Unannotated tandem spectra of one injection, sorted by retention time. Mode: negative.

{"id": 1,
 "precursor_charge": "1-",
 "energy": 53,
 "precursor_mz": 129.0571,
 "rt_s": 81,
 "m_z": [60.9186,61.9472,74.9018,84.9436,85.0299,91.9911,129.0573],
 "i": [489,519,505,1848,711,822,9999]}

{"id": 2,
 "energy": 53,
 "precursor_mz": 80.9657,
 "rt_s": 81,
 "m_z": [80.9656],
 "i": [9999]}

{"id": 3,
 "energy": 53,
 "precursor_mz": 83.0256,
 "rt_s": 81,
 "m_z": [56.0014,64.0779,68.0016,83.0256],
 "i": [65,69,99,9999]}

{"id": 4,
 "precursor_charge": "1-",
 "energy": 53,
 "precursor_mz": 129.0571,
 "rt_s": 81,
 "m_z": [69.0348,85.0664,86.9409,91.9897],
 "i": [2098,9999,825,643]}

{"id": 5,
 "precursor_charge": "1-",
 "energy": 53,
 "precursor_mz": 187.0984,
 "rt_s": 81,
 "m_z": [64.0758,97.0669,125.0984,187.0981],
 "i": [1778,2132,9999,5751]}

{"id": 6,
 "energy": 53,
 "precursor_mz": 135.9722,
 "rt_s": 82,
 "m_z": [63.9626,80.9658,91.9907,135.9724],
 "i": [506,1754,725,9999]}

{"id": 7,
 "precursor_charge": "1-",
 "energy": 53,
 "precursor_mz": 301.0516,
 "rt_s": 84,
 "m_z": [85.0837,85.0889,91.9904,92.1262,123.0019],
 "i": [6469,5566,9999,6010,5917]}

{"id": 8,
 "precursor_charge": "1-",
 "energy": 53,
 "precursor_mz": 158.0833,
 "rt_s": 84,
 "m_z": [65.2113,74.0250,96.4700,158.0837],
 "i": [981,9999,869,1686]}

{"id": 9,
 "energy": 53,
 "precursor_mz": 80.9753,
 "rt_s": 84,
 "m_z": [53.5212,62.8619,64.9314,66.7072,78.7278],
 "i": [9555,8931,9999,9794,9392]}

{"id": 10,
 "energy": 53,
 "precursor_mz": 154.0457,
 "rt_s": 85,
 "m_z": [56.5606,57.7174,76.3529,77.1788,79.7191,91.9919,99.7345,126.4931],
 "i": [8114,8295,7680,9018,7221,9999,7685,9574]}

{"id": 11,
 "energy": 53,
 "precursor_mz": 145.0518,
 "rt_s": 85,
 "m_z": [57.0346,87.0096,91.9924,99.9268,100.9348,115.9222,118.8746,126.0718,142.1225],
 "i": [1248,2190,1745,8793,2396,9999,738,801,834]}

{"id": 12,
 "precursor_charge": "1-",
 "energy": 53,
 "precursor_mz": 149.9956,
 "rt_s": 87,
 "m_z": [85.0234,97.1141,106.0058,149.9957],
 "i": [1877,1730,3613,9999]}

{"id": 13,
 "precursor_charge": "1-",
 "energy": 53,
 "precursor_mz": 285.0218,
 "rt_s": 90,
 "m_z": [59.3887,61.9885,62.2353,68.3866,87.0569,117.0167,126.7047,160.5914,246.4106],
 "i": [8022,7992,7553,7602,7533,8803,9267,9999,9442]}

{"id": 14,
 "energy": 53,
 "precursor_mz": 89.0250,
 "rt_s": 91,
 "m_z": [71.0139,87.0093,89.0251],
 "i": [289,182,9999]}

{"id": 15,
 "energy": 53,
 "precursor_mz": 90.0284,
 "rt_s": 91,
 "m_z": [72.0174,88.0128,90.0286],
 "i": [296,265,9999]}

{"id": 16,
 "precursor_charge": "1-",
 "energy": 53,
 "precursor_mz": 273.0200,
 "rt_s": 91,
 "m_z": [68.9958,89.0251,112.9872,182.9900],
 "i": [9999,3340,2272,406]}

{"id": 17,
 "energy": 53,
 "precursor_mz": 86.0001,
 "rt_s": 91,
 "m_z": [58.3598,74.1482,75.1181,86.0003],
 "i": [359,321,344,9999]}

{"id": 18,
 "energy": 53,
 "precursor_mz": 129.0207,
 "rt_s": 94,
 "m_z": [84.9438,85.0301,89.9122,129.0208],
 "i": [1365,9999,362,1027]}

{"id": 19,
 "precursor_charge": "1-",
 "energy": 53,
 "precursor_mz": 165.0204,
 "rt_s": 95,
 "m_z": [66.8863,74.0312,91.9933,112.8476,121.0313,160.8575],
 "i": [1573,1527,1670,1626,9999,1770]}

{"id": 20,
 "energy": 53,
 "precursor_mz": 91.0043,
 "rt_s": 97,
 "m_z": [55.5990,75.5330,76.2031,78.4618],
 "i": [8707,7676,8981,9999]}

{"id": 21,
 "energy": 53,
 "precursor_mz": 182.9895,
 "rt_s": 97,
 "m_z": [68.9958,112.9871],
 "i": [9999,2500]}

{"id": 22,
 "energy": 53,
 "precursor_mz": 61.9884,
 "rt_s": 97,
 "m_z": [61.9883],
 "i": [9999]}

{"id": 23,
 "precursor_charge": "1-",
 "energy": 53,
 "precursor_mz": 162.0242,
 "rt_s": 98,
 "m_z": [50.5778,60.1328,77.6463,82.4791,85.0251,88.9821,96.8081,121.2327,125.4811,131.6332],
 "i": [8280,7602,7328,8988,9999,9286,8388,8793,8871,8647]}

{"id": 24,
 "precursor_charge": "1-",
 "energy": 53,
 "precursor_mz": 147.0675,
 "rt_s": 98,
 "m_z": [51.8657,56.3779,59.0138,60.3249,102.6662,116.2808,121.3207,133.0720,135.1410],
 "i": [3625,3576,9999,3527,4641,4995,4760,4560,4594]}

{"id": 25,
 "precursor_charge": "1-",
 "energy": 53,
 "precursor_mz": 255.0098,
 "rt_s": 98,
 "m_z": [63.9651,82.9614,89.0254,91.9920,194.9838],
 "i": [1398,1432,9999,3816,1780]}

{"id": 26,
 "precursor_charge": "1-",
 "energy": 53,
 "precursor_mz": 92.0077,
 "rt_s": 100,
 "m_z": [58.1991,65.1420,71.9064,77.1503,86.0779],
 "i": [9999,8949,8656,9374,9159]}

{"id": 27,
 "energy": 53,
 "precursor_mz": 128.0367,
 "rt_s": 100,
 "m_z": [50.7230,64.6593,91.9909,115.5432,116.2673,128.0368],
 "i": [996,1092,3015,1193,1162,9999]}

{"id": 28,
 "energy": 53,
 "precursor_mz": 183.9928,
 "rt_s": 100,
 "m_z": [68.9959,69.9993,91.9900,112.9871,113.9906,142.0176],
 "i": [9999,5341,1760,1068,2012,543]}

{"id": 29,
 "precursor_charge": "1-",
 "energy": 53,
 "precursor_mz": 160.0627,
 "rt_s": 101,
 "m_z": [68.0090,78.8644,88.0415,90.5921,91.4025,91.9892,104.7064],
 "i": [5776,4804,9999,5419,4570,6093,4831]}

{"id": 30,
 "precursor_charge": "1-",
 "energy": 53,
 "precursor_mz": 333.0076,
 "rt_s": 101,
 "m_z": [77.1046,91.0196,129.1524,132.0234,133.0309,135.0102,170.9361,195.0466,208.0556,223.0414,253.0512,333.0082],
 "i": [544,3405,610,2590,1019,634,572,1471,660,1187,9999,1352]}

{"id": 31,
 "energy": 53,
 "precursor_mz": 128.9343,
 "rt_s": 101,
 "m_z": [84.9436,85.0297,91.9905,124.9411],
 "i": [9999,1827,2400,1551]}

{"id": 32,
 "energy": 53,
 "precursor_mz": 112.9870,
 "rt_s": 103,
 "m_z": [68.9959,112.9870],
 "i": [9999,323]}

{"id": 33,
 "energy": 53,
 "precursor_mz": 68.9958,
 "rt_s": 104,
 "m_z": [50.0740,51.5490,52.6880,53.9229,54.0858,58.0272,59.0983,59.9593,60.8328,61.2060,62.5985,63.5602,64.3004,64.7946,65.4752,66.1202,66.8065,67.3502],
 "i": [8124,8009,8092,7789,7490,7574,7495,7380,9999,8092,7354,7988,9507,8281,7715,7783,9224,8051]}

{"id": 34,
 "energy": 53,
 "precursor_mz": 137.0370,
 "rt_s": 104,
 "m_z": [91.9904,93.0468,137.0377],
 "i": [1129,9999,1963]}

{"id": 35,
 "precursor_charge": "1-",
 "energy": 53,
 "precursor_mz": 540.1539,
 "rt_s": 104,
 "m_z": [58.9016,65.0398,79.9577,91.0563,91.9927,93.0353,119.0518,121.0309,135.0467,191.0539,241.0875,321.0449,420.4825],
 "i": [743,1715,3938,1318,1606,5834,9013,9999,1073,842,2433,3430,880]}

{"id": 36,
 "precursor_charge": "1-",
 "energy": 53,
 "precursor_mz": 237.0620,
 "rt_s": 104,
 "m_z": [61.9885,80.9657,91.9910,134.8557],
 "i": [2447,3838,9999,2243]}

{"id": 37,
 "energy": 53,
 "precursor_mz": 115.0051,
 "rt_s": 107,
 "m_z": [71.0140,81.8709,91.9926,115.0050],
 "i": [9999,219,493,593]}

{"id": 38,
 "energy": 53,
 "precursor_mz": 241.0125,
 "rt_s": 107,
 "m_z": [82.0302,83.0450,91.9949],
 "i": [9999,8993,9512]}

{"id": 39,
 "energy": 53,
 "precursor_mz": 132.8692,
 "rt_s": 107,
 "m_z": [53.9081,68.9959,86.0782,91.9878,91.9933,100.9167,115.0059,132.8690],
 "i": [757,9999,876,1997,2937,884,1067,6767]}

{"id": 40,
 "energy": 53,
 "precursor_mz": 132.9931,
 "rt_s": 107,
 "m_z": [68.0876,68.9960,91.9887,112.9874,115.0053,130.0202],
 "i": [1101,9999,1449,1169,1128,1143]}

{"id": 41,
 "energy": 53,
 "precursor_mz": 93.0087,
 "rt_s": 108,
 "m_z": [52.0166,55.9530,64.0067,65.0146,65.9986,68.9694,93.0104],
 "i": [2256,1843,3100,5551,2556,2619,9999]}

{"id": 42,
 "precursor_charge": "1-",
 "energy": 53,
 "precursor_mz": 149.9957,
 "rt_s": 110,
 "m_z": [51.1586,51.8923,53.4122,58.6818,82.7710,91.9904,106.0062,136.6091,149.9955],
 "i": [2184,2037,2071,2326,2585,3542,4099,2438,9999]}

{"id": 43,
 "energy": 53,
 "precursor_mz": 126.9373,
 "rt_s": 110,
 "m_z": [82.9466,91.9902,103.9290],
 "i": [9999,1158,782]}

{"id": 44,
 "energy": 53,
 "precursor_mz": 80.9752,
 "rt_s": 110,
 "m_z": [51.1913,53.4444,69.1608],
 "i": [7711,9999,9740]}

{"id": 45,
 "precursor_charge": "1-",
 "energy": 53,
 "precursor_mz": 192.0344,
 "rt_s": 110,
 "m_z": [74.5221,91.9910,136.4342,182.6209],
 "i": [3454,9999,3994,3581]}

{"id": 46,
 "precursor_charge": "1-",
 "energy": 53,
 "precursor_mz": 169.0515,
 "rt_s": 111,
 "m_z": [72.7665,78.4603,90.0654,105.3649,108.6189],
 "i": [8739,9999,9472,9008,9701]}

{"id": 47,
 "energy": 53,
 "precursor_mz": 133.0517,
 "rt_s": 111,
 "m_z": [59.0141,68.9957,91.9920,98.0984,112.9875,115.0050],
 "i": [1031,9999,1306,1304,1846,1451]}

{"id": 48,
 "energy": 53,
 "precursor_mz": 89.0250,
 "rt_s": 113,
 "m_z": [50.9815,54.9162,71.0141,87.0092,89.0250],
 "i": [51,50,286,178,9999]}

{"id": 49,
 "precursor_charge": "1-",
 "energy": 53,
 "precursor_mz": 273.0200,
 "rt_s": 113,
 "m_z": [68.9959,78.9154,89.0252,93.0877,112.9872,207.8035],
 "i": [9999,388,2729,309,1968,386]}

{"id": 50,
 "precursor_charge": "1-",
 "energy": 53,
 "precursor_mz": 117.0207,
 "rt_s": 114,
 "m_z": [73.0297,74.0331,100.0132],
 "i": [3742,9999,1013]}

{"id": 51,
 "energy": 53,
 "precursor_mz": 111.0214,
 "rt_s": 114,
 "m_z": [68.9704,91.9889,91.9943,111.0215],
 "i": [273,549,537,9999]}

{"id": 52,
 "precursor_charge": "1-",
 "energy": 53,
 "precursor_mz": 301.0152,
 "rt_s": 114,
 "m_z": [52.0634,62.0217,67.0914,68.9959,73.0297,99.0099,117.0208,230.9542,244.7799],
 "i": [298,350,345,1462,9999,608,5366,424,411]}

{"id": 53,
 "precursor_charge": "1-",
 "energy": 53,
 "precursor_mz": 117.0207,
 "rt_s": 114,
 "m_z": [55.9339,62.9376,73.0298,74.0331,75.0339,101.0139],
 "i": [489,494,9237,980,9999,1217]}

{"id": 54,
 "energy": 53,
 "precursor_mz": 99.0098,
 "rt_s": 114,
 "m_z": [55.0186,57.9756,91.9917,99.0099],
 "i": [1765,1576,4072,9999]}

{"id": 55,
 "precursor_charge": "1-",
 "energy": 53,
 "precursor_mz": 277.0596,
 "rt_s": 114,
 "m_z": [61.6229,91.9889,91.9938,175.5367,185.6248,220.5725,269.4302],
 "i": [6196,9843,9999,6972,7480,8573,7529]}

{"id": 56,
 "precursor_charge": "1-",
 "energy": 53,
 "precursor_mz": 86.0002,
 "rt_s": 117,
 "m_z": [54.9363,56.9150,77.8943,86.0002],
 "i": [444,399,506,9999]}

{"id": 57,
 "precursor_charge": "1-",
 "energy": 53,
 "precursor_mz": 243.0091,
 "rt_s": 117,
 "m_z": [57.9757,70.9393,91.9919,142.0679,171.8806,175.0343,220.1779,223.8463],
 "i": [5034,3982,9999,5776,4824,4245,4033,5390]}

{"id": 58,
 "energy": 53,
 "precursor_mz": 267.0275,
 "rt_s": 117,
 "m_z": [77.8877,91.9884,91.9946,115.0555],
 "i": [2807,9999,7231,3405]}

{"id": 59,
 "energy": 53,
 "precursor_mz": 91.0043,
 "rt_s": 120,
 "m_z": [52.1196,54.2937,57.4536,61.5175,78.4627],
 "i": [9920,7977,8966,9335,9999]}

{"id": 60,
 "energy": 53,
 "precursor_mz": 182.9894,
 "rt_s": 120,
 "m_z": [68.9959,112.9871],
 "i": [9999,2651]}

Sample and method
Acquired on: Thermo Q Exactive Orbitrap
Run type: pooled QC
Sample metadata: chromatography: HILIC; Merck SeQuant ZIC-HILIC (150 x 2.1 mm, 5 µm); material: Duodenum; sample source: Quality Control
Study: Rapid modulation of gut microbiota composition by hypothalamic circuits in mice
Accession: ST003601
